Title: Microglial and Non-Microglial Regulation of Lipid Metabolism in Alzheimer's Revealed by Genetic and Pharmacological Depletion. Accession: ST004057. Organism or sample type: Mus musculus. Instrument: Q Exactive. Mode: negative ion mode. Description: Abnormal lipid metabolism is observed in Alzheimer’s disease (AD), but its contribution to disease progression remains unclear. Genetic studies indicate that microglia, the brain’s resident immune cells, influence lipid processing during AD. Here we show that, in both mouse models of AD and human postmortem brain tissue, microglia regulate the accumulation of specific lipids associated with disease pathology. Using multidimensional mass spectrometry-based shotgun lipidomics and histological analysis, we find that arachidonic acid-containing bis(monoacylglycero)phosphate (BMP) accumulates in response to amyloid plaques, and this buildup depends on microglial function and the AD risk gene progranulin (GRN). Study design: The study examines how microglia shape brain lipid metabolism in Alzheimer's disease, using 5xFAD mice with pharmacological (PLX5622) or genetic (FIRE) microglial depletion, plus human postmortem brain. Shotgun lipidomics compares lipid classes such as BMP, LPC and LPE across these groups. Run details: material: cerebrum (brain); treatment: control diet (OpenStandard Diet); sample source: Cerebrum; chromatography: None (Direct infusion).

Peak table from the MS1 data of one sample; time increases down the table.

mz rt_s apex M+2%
747.476 209 3.2e4 -
592.947 209 3.1e4 -
587.344 209 3.1e4 -
834.582 209 3.1e4 -
557.334 209 3.0e4 -
736.985 209 3.0e4 -
794.947 209 2.7e4 -
642.944 209 2.7e4 -
748.986 209 2.6e4 -
739.504 209 2.4e4 -
910.551 209 2.4e4 -
727.002 209 2.3e4 -
813.545 209 2.2e4 -
784.985 209 2.2e4 -
576.952 209 2.2e4 -
665.438 209 2.1e4 -
798.535 209 2.0e4 -
937.938 209 1.9e4 -
686.855 209 1.9e4 -
727.545 209 1.8e4 -
695.461 209 1.7e4 -
603.373 209 1.7e4 -
830.532 209 1.7e4 -
713.492 209 1.7e4 -
560.959 209 1.7e4 -
902.951 209 1.6e4 -
584.950 209 1.6e4 -
894.941 209 1.6e4 -
852.572 209 1.5e4 -
844.605 209 1.5e4 -
734.468 209 1.4e4 -
593.407 209 1.4e4 -
728.375 209 1.3e4 -
816.857 209 1.3e4 -
685.515 209 1.2e4 -
762.999 209 1.2e4 -
615.373 209 1.2e4 -
651.405 209 1.2e4 -
856.928 209 1.2e4 -
637.445 209 1.2e4 -
703.192 209 1.1e4 -
674.949 209 1.1e4 -
774.496 209 1.0e4 -
759.978 209 9.7e3 -
869.951 209 9.7e3 -
613.539 209 9.6e3 -
852.953 209 9.6e3 -
985.852 209 8.1e3 -
718.958 209 7.6e3 -
722.467 209 7.6e3 -
606.961 209 7.2e3 -
858.925 209 1.0e4 -
622.956 209 9.5e3 -
807.534 209 8.4e3 -
693.443 209 6.6e3 -
782.432 210 1.3e4 -
613.408 210 5.4e3 -
721.335 210 8.2e3 -
570.339 210 5.9e3 -
553.278 212 8.4e3 -
970.841 212 7.8e3 -
758.495 212 7.2e3 -
856.568 212 6.5e3 -
593.492 212 6.3e3 -
572.959 212 5.7e3 -
678.463 213 1.2e4 -
834.565 213 1.1e4 -
668.961 214 1.1e4 -
604.965 214 8.0e3 -
655.549 214 7.9e3 -
819.516 214 7.9e3 -
880.511 214 7.7e3 -
796.484 214 7.0e3 -
925.924 215 1.1e4 -
581.432 215 1.1e4 -
818.951 215 1.0e4 -
939.833 215 6.9e3 -
744.444 215 5.4e3 -
688.390 215 3.2e4 -
771.392 215 3.2e4 -
764.522 215 2.7e4 -
718.464 215 2.2e4 -
732.479 215 2.0e4 -
623.466 215 1.9e4 -
888.479 215 1.9e4 -
674.396 215 1.7e4 -
604.324 215 1.4e4 -
735.451 215 1.3e4 -
722.970 215 1.2e4 -
585.377 215 1.2e4 -
685.543 215 1.2e4 -
917.486 215 1.0e4 -
720.954 215 9.6e3 -
826.549 215 8.3e3 -
779.477 215 8.3e3 -
660.386 215 7.6e3 -
729.455 215 7.0e3 -
749.434 215 6.9e3 -
617.945 216 1.1e4 -
760.485 217 1.8e4 -
759.938 217 1.2e4 -
863.563 218 3.4e4 -
739.002 218 3.4e4 -
833.551 218 3.4e4 -
736.986 218 3.4e4 -
840.563 218 3.3e4 -
749.492 218 3.3e4 -
724.483 218 3.1e4 -
769.500 218 2.8e4 -
817.578 218 2.6e4 -
910.551 218 2.6e4 -
643.381 218 2.6e4 -
905.620 218 2.5e4 -
722.512 218 2.5e4 -
751.545 218 2.4e4 -
727.508 218 2.3e4 -
772.484 218 2.3e4 -
860.590 218 2.1e4 -
631.371 218 2.1e4 -
758.531 218 2.0e4 -
711.436 218 2.0e4 -
724.499 218 2.0e4 -
773.491 218 2.0e4 -
862.606 218 1.9e4 -
728.558 218 1.9e4 -
792.543 218 1.9e4 -
659.548 218 1.9e4 -
940.828 218 1.9e4 -
850.549 218 1.9e4 -
795.516 218 1.7e4 -
830.532 218 1.7e4 -
713.492 218 1.7e4 -
565.437 218 1.6e4 -
615.375 218 1.6e4 -
564.534 218 1.6e4 -
815.562 218 1.6e4 -
854.495 218 1.6e4 -
852.573 218 1.5e4 -
751.503 218 1.5e4 -
709.941 218 1.5e4 -
728.376 218 1.5e4 -
645.387 218 1.5e4 -
796.510 218 1.4e4 -
765.525 218 1.4e4 -
585.363 218 1.3e4 -
593.407 218 1.3e4 -
609.287 218 1.3e4 -
724.430 218 1.3e4 -
758.496 218 1.3e4 -
892.531 218 1.2e4 -
754.573 218 1.2e4 -
721.282 218 1.1e4 -
827.942 218 1.1e4 -
589.185 218 1.1e4 -
747.496 218 1.1e4 -
704.959 218 1.1e4 -
685.515 218 1.0e4 -
656.399 218 9.7e3 -
758.933 218 9.6e3 -
758.968 218 8.9e3 -
685.305 218 8.7e3 -
659.401 218 8.4e3 -
642.962 218 7.9e3 -
692.941 219 2.6e4 -
723.978 219 1.7e4 -
567.948 219 1.5e4 -
605.455 219 8.4e3 -
664.346 219 2.6e4 -
941.803 219 2.1e4 -
786.563 219 2.1e4 -
802.558 219 1.9e4 -
841.499 219 1.6e4 -
744.553 219 1.6e4 -
812.578 219 1.1e4 -
681.470 219 1.1e4 -
852.953 219 9.5e3 -
609.356 219 9.2e3 -
647.464 219 8.8e3 -
761.949 219 7.7e3 -
906.632 220 3.2e4 -
812.541 220 3.1e4 -
973.835 220 3.0e4 -
814.559 220 3.0e4 -
728.009 220 2.5e4 -
563.333 220 2.5e4 -
768.528 220 2.4e4 -
821.515 220 2.3e4 -
749.531 220 2.1e4 -
850.521 220 2.1e4 -
742.537 220 1.9e4 -
739.380 220 1.9e4 -
722.451 220 1.9e4 -
806.529 220 1.7e4 -
721.500 220 1.7e4 -
806.545 220 1.7e4 -
694.356 220 1.6e4 -
864.567 220 1.6e4 -
588.348 220 1.6e4 -
739.438 220 1.4e4 -
643.446 220 1.3e4 -
